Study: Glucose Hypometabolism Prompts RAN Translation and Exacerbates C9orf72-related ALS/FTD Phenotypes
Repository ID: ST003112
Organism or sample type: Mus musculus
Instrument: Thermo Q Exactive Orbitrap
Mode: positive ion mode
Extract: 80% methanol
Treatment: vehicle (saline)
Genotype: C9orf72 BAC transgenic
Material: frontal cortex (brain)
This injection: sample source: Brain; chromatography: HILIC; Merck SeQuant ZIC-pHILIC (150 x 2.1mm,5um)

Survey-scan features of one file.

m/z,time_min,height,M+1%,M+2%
250.091,12.08,6.1e4,-,-
292.113,12.08,5.5e4,-,-
126.091,12.08,5.0e4,-,-
122.081,12.08,4.9e4,-,-
164.143,12.08,4.7e4,-,-
296.054,12.08,4.0e4,-,-
74.023,12.08,3.8e4,-,-
389.058,12.08,3.1e4,-,-
184.027,12.08,3.0e4,-,-
150.058,12.08,2.4e4,-,-
159.076,12.08,2.3e4,-,-
222.000,12.08,2.1e4,-,-
313.174,12.08,2.1e4,-,-
154.061,12.08,2.0e4,-,-
357.110,12.08,1.8e4,-,-
116.034,12.10,2.7e5,-,-
351.102,12.10,1.9e5,14,-
304.160,12.10,1.4e5,-,-
276.154,12.10,1.1e5,-,-
175.071,12.10,9.6e4,-,-
157.060,12.10,9.5e4,-,-
564.096,12.10,9.1e4,-,-
182.063,12.10,8.4e4,-,-
400.243,12.10,8.1e4,-,-
230.042,12.10,7.5e4,-,-
217.081,12.10,6.8e4,-,-
257.148,12.10,5.6e4,-,-
177.052,12.10,5.2e4,-,-
185.114,12.10,5.1e4,-,-
297.980,12.10,4.9e4,-,-
484.275,12.10,4.7e4,-,-
260.033,12.10,4.0e4,-,-
339.055,12.10,3.7e4,-,-
530.067,12.10,3.5e4,-,-
223.089,12.10,3.5e4,-,-
210.075,12.10,3.5e4,-,-
261.045,12.10,3.3e4,-,-
156.026,12.10,3.2e4,-,-
193.133,12.10,2.5e4,-,-
255.028,12.10,2.5e4,-,-
332.067,12.10,2.3e4,-,-
354.283,12.10,1.9e4,-,-
88.039,12.12,2.7e5,-,-
276.014,12.12,1.0e5,-,-
213.047,12.12,5.6e4,-,-
389.047,12.12,5.6e4,-,-
500.089,12.12,5.3e4,-,-
290.133,12.12,5.2e4,-,-
122.027,12.12,4.9e4,-,-
193.081,12.12,4.8e4,-,-
254.031,12.12,4.3e4,-,-
79.989,12.12,3.9e4,-,-
346.160,12.12,3.8e4,-,-
353.991,12.12,3.7e4,-,-
131.117,12.12,3.5e4,-,-
466.061,12.12,2.9e4,-,-
182.081,12.12,2.6e4,-,-
191.066,12.14,1.8e5,-,-
342.068,12.14,1.1e5,-,-
212.042,12.14,8.4e4,-,-
347.024,12.14,6.2e4,-,-
228.122,12.14,3.9e4,-,-
279.154,12.14,3.8e4,-,-
279.118,12.14,2.6e4,-,-
409.124,12.14,2.5e4,-,-
395.066,12.16,1.5e5,15,-
239.138,12.16,1.4e5,-,-
221.076,12.16,6.3e4,-,-
256.164,12.16,4.2e4,-,-
417.048,12.16,3.7e4,-,-
389.130,12.16,3.4e4,-,-
246.133,12.16,2.3e4,-,-
186.148,12.16,2.1e4,-,-
205.154,12.18,2.5e5,13,-
216.086,12.18,1.4e5,-,-
252.143,12.18,4.1e4,-,-
615.152,12.18,3.6e4,-,-
217.106,12.18,3.5e4,-,-
188.127,12.18,3.4e4,-,-
163.139,12.18,3.3e4,-,-
188.091,12.18,2.5e4,-,-
183.061,12.18,1.8e4,-,-
83.062,12.18,1.8e4,-,-
177.102,12.20,2.1e5,13,-
450.017,12.20,1.5e5,-,-
235.992,12.20,6.6e4,-,-
383.216,12.20,3.5e4,-,-
569.054,12.20,3.0e4,-,-
223.057,12.20,2.0e4,-,-
160.075,12.22,2.4e5,-,-
335.072,12.22,2.2e5,13,-
309.164,12.22,1.0e5,-,-
357.054,12.22,3.4e4,-,-
506.012,12.22,3.2e4,-,-
227.114,12.22,3.2e4,-,-
240.142,12.22,1.7e4,-,-
205.118,12.24,2.5e5,-,-
262.102,12.24,2.4e5,10,-
241.048,12.24,1.9e5,-,-
338.075,12.24,6.3e4,-,-
285.068,12.24,5.0e4,-,-
346.039,12.24,4.9e4,-,-
308.071,12.24,3.1e4,-,-
394.126,12.24,2.9e4,-,-
393.296,12.24,2.7e4,-,-
245.041,12.24,2.6e4,-,-
157.097,12.26,4.4e4,-,-
709.933,12.26,3.5e4,-,-
134.081,12.26,2.6e4,-,-
469.048,12.28,8.0e4,-,-
237.107,12.28,6.2e4,-,-
244.092,12.28,5.7e4,-,-
710.219,12.28,3.9e4,-,-
161.079,12.28,2.9e4,-,-
263.086,12.28,2.8e4,-,-
324.128,12.28,2.0e4,-,-
219.174,12.28,2.0e4,-,-
625.113,12.30,2.0e5,22,-
630.069,12.30,1.2e5,20,-
151.625,12.30,7.4e4,-,-
422.034,12.30,5.3e4,-,-
290.145,12.30,4.6e4,-,-
233.041,12.30,4.2e4,-,-
652.051,12.30,3.9e4,-,-
291.154,12.30,3.4e4,-,-
620.098,12.30,2.7e4,-,-
846.305,12.30,2.4e4,-,-
405.008,12.30,2.1e4,-,-
118.122,12.30,1.8e4,-,-
178.122,12.30,1.7e4,-,-
827.920,12.32,3.9e4,85,-
709.789,12.32,3.7e4,-,-
828.087,12.32,3.2e4,-,-
128.953,12.32,3.1e4,-,-
130.122,12.32,2.9e4,-,-
146.060,12.32,1.7e4,-,-
140.037,12.35,6.8e4,-,-
490.072,12.35,3.3e4,-,-
255.064,12.35,3.3e4,-,-
710.362,12.35,2.6e4,-,-
427.030,12.35,2.6e4,-,-
387.009,12.35,1.9e4,-,-
164.056,12.35,1.9e4,-,-
225.123,12.35,1.5e4,-,-
371.035,12.37,2.2e5,11,-
247.093,12.37,1.2e5,-,-
710.076,12.37,4.2e4,-,-
300.191,12.37,2.3e4,-,-
697.099,12.37,2.3e4,-,-
161.092,12.37,1.5e4,-,-
444.269,12.39,2.7e4,-,-
273.147,12.41,5.9e4,-,-
249.053,12.41,3.0e4,-,-
621.443,12.41,2.7e4,-,-
579.071,12.41,1.9e4,-,-
159.099,12.41,1.7e4,-,-
138.055,12.43,2.5e5,-,-
168.065,12.43,9.4e4,-,-
212.084,12.43,4.9e4,-,-
212.104,12.43,4.8e4,-,-
447.030,12.43,3.4e4,-,-
224.185,12.43,3.1e4,-,-
351.040,12.43,2.4e4,-,-
432.367,12.43,2.3e4,-,-
621.317,12.43,2.0e4,-,-
212.081,12.43,2.0e4,-,-
190.070,12.43,1.7e4,-,-
487.115,12.45,9.8e4,23,-
296.097,12.45,4.1e4,-,-
202.107,12.45,2.9e4,-,-
215.094,12.45,2.4e4,-,-
213.015,12.47,2.1e5,-,-
231.026,12.47,1.9e5,-,-
253.007,12.47,1.6e5,-,-
97.028,12.47,9.3e4,-,-
254.041,12.47,6.5e4,-,-
292.078,12.47,4.3e4,-,-
260.010,12.47,3.1e4,-,-
103.955,12.47,1.9e4,-,-
113.034,12.47,1.8e4,-,-
178.086,12.47,1.8e4,-,-
148.086,12.47,1.5e4,-,-
248.087,12.49,4.6e4,-,-
194.048,12.49,4.5e4,-,-
450.924,12.49,3.3e4,-,-
304.078,12.49,3.2e4,-,-
176.961,12.49,2.7e4,-,-
262.138,12.49,2.7e4,-,-
414.882,12.49,2.5e4,-,-
557.858,12.49,2.0e4,-,-
562.814,12.49,1.5e4,-,-
629.839,12.49,1.5e4,-,-
201.123,12.49,1.5e4,-,-
416.859,12.52,2.0e5,-,-
438.841,12.52,1.9e5,-,-
433.885,12.52,1.5e5,-,-
336.893,12.52,1.4e5,-,-
212.105,12.52,4.6e4,-,-
460.822,12.52,4.5e4,-,-
218.983,12.52,3.8e4,-,-
